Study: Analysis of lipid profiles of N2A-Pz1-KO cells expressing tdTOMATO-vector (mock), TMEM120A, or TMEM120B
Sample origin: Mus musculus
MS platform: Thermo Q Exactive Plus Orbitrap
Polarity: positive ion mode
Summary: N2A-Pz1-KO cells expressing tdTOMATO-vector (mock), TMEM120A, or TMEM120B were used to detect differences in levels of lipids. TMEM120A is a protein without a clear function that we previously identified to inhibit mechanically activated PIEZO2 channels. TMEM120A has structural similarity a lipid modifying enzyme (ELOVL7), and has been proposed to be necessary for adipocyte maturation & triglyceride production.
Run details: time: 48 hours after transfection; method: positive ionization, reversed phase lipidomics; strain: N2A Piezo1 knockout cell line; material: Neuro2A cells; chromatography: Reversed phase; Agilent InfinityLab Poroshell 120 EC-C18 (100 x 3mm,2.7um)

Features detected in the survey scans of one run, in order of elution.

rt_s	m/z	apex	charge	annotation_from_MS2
376	261.1094	2.0e6	-
397	404.2062	1.9e7	1	C22H30NO6+
397	387.1796	1.2e7	1	C22H27O6+
397	474.2845	5.7e6	1
397	432.2375	4.5e6	1	C24H34NO6+
397	409.1614	3.7e6	1
397	488.3000	2.6e6	1
410	235.0260	3.9e6	-
421	274.2735	6.4e7	1
421	318.2805	4.6e6	1
425	235.0623	3.9e6	1
429	230.2475	1.3e7	1
430	231.2508	2.1e6	1
440	337.1040	3.4e6	1
441	288.2892	8.9e6	-
441	290.2683	6.1e6	1
441	332.1487	3.4e6	1	C18H18O5 [M+NH4]+
442	432.2375	5.8e6	1
442	502.3157	2.6e6	1
442	315.1221	2.6e6	-
443	415.2108	3.3e6	1
446	304.2993	2.1e6	1	C21H38N [M]+
461	387.1925	2.5e6	1
467	249.1821	2.0e6	1
478	316.3205	2.8e6	1	C19H42NO2+
478	327.0775	3.3e6	1
479	428.8907	2.6e6	1
479	454.8665	2.1e6	-
483	430.8877	4.8e6	-
483	432.8847	4.0e6	1
484	452.8695	2.7e6	1
485	447.9141	2.5e6	1
487	430.2583	1.1e7	1
487	332.3306	2.1e6	1
488	343.1535	1.6e7	1
488	365.1353	8.5e6	-	C20H22NaO5+
488	444.2738	6.5e6	-
488	388.2111	2.8e6	-
490	360.1799	1.2e7	1
491	445.2772	2.0e6	-
493	235.1688	2.4e6	1
493	281.1717	1.9e6	1
494	496.2663	2.1e6	-
496	352.3051	2.0e6	1	C18H42NO5+
497	296.2215	2.5e6	-
502	308.2789	5.0e6	1	C16H38NO4+
504	247.2263	2.9e6	-
505	291.2523	3.4e6	1
507	621.3024	3.3e6	1
508	399.2498	1.3e7	1	C18H39O7P [M+H]+
508	486.3546	4.8e6	1
508	603.2919	2.2e6	1
509	361.2213	1.5e8	1	Tributyl citrate, C18H32O7 [M+H]+
509	378.2479	1.1e8	1	Tributyl citrate, C18H32O7 [M+NH4]+
509	448.3261	4.8e7	1
509	462.3417	3.1e7	1
509	743.4174	1.3e7	1
509	259.1535	7.6e6	1	C13H23O5+
509	434.3105	6.4e6	1
509	383.2031	4.4e7	1
509	279.1585	1.5e7	1
509	406.2791	1.2e7	1	C20H40NO7+
509	284.3305	7.2e6	1	C19H42N+
509	500.3702	5.4e6	1
509	330.3359	2.7e6	1	C20H44NO2+
509	570.2817	2.1e6	1
513	490.2897	3.3e6	1	LPC 14:0, C22H46NO7P [M+Na]+
514	468.3077	3.0e7	1	LPC 14:0, C22H46NO7P [M+H]+
521	279.2314	1.9e6	1
528	500.2764	8.2e6	1	LPE 20:5, C25H42NO7P [M+H]+
528	528.2926	2.9e6	1
531	599.3184	7.3e6	1
532	494.3236	6.1e7	1
532	516.3056	9.6e6	1
532	581.3078	5.6e6	1
534	476.2767	3.0e6	1	LPE 18:3, C23H42NO7P [M+H]+
534	452.2767	3.2e7	1	LPE 16:1, C21H42NO7P [M+H]+
534	524.2978	8.9e6	1
535	474.2587	2.4e6	1	C21H42NO7P [M+Na]+
535	546.3995	2.3e6	1
536	490.3371	2.0e6	-
537	403.2321	5.1e6	1
539	482.3237	7.0e6	1
540	400.3416	5.4e6	1	C23H46NO4+
540	393.2394	3.0e6	-	C19H38O6P+
540	502.3730	2.7e6	1
540	511.3026	2.7e6	1
541	241.2158	2.7e6	1
545	458.3470	3.3e6	1
547	520.3392	1.5e7	1	LPC 18:2, C26H50NO7P [M+H]+
547	304.2477	1.2e7	1	C16H30O4 [M+NH4]+
547	544.3391	1.2e7	1	LPC 20:4, C28H50NO7P [M+H]+
547	287.2211	4.9e6	1	2,2,4-Trimethyl-1,3-pentadienol diisobutyrate, C16H30O4 [M+H]+
547	568.3389	3.9e6	1	LPC 22:6, C30H50NO7P [M+H]+
547	566.3210	2.2e6	1
548	542.3211	2.7e6	1	C26H50NO7P [M+Na]+
550	437.2657	1.9e6	1
553	508.3390	4.6e6	-
553	414.3208	3.5e6	-
553	526.2921	2.1e7	1	LPE 22:6, C27H44NO7P [M+H]+
553	426.3571	3.7e6	1	C25H48NO4+
554	502.2921	7.2e7	1
554	478.2923	4.1e7	1
554	524.2741	5.6e6	1
554	289.2368	2.8e6	-
554	306.2633	2.0e6	1
556	358.3673	5.3e6	1
558	370.2946	4.2e6	1
559	466.2924	2.6e6	1	LPE 17:1, C22H44NO7P [M+H]+
561	570.3547	4.0e6	1	LPC 22:5, C30H52NO7P [M+H]+
564	496.3394	2.2e8	1	LPC 16:0, C24H50NO7P [M+H]+
564	518.3214	2.9e7	1	LPC 16:0, C24H50NO7P [M+Na]+
564	397.2708	2.3e6	-
565	991.6711	4.1e6	1	C48H101N2O14P2+
565	228.2318	2.7e6	1	C14H30NO+
566	601.3340	8.4e6	1
566	583.3234	7.3e6	1
566	1017.6867	4.5e6	1
568	546.3545	6.3e6	1
569	528.3076	2.0e7	1
569	307.2263	2.2e6	1	C19H31O3+
570	526.3130	1.1e7	1
571	430.3885	3.3e6	1
571	270.3150	2.4e6	1	C18H40N+
572	370.2007	1.2e7	1	C22H28NO4+
573	454.2923	7.8e6	1	LPE 16:0, C21H44NO7P [M+H]+
573	375.1560	2.6e6	1
574	504.3078	3.3e7	1	LPE 20:3, C25H46NO7P [M+H]+
574	339.2889	2.3e6	1	C21H39O3+
576	529.3982	2.2e7	1
576	551.3804	2.9e6	1
577	522.3550	2.9e8	1	C26H53NO7P+
577	1043.7021	8.1e6	1	C52H105N2O14P2+
577	1065.6840	2.5e6	1
578	544.3366	4.1e7	1	LPC 18:1, C26H52NO7P [M+Na]+
580	251.0463	2.6e6	1
581	482.4043	1.9e6	-
583	487.3516	2.3e6	1
584	1001.6554	2.4e6	1
585	480.3082	1.7e8	1
585	959.6084	4.3e6	1
585	1023.6375	2.1e6	1
587	572.3703	2.6e6	1	LPC 22:4, C30H54NO7P [M+H]+
590	482.3598	7.3e7	1	C24H53NO6P+
590	504.3417	9.5e6	1
591	529.5296	3.0e6	1
591	510.3550	2.7e6	1
592	428.3731	2.6e6	1
592	556.3967	8.9e6	1
592	578.3786	3.2e6	1
595	530.3237	1.1e7	1
595	269.2471	7.5e6	1	C17H33O2+
598	440.3132	6.1e6	1
599	548.3705	4.6e6	1
601	508.3758	1.8e7	1
601	530.3575	2.6e6	1
602	280.2631	4.8e6	1
607	506.3240	1.8e7	1	LPE 20:2, C25H48NO7P [M+H]+
612	654.3313	1.2e7	1
612	637.3047	7.9e6	1
612	738.4251	4.6e6	1
612	724.4094	4.6e6	1
612	659.2866	3.1e6	1
612	682.3626	2.3e6	1
617	524.3708	7.9e7	1	LPC 18:0, C26H54NO7P [M+H]+
617	546.3526	1.5e7	1	LPC 18:0, C26H54NO7P [M+Na]+
620	256.2631	6.5e6	1
622	270.2787	1.9e6	1	C17H36NO+
625	482.3239	1.7e7	1
625	504.3062	2.0e6	1
626	696.4804	7.2e6	1
626	532.3393	3.0e6	1	LPE 22:3, C27H50NO7P [M+H]+
628	550.3864	2.2e7	1	LPC 20:1, C28H56NO7P [M+H]+
628	572.3683	4.5e6	1	C28H56NO7P [M+Na]+
633	440.4095	2.2e6	1
634	508.3398	2.4e7	1
634	353.2658	8.6e6	1
634	331.2839	6.9e6	1
634	348.3105	4.5e6	1
634	313.2734	2.7e6	1	C19H37O3+
636	282.2788	6.8e6	1
636	722.4961	3.3e6	1
636	530.3216	3.1e6	1
643	510.3915	2.1e7	1	LPC O-18:0, C26H56NO6P [M+H]+
643	532.3735	3.3e6	1
647	379.2815	5.2e6	1
647	374.3262	5.2e6	1
648	357.2996	3.7e6	1	C21H41O4+
648	309.2420	2.8e6	1
649	408.3681	1.5e7	1	C22H50NO5+
649	391.3414	1.1e7	1
650	413.3233	2.3e7	1
650	436.3993	2.3e6	1
651	468.3446	4.7e6	1
652	534.3552	3.5e6	1	LPE 22:2, C27H52NO7P [M+H]+
660	346.2738	7.6e6	1	C22H36NO2+
660	439.3391	4.3e6	1
661	434.3838	3.4e6	1	C24H52NO5+
662	351.2291	2.5e6	1
663	322.2738	4.5e6	1
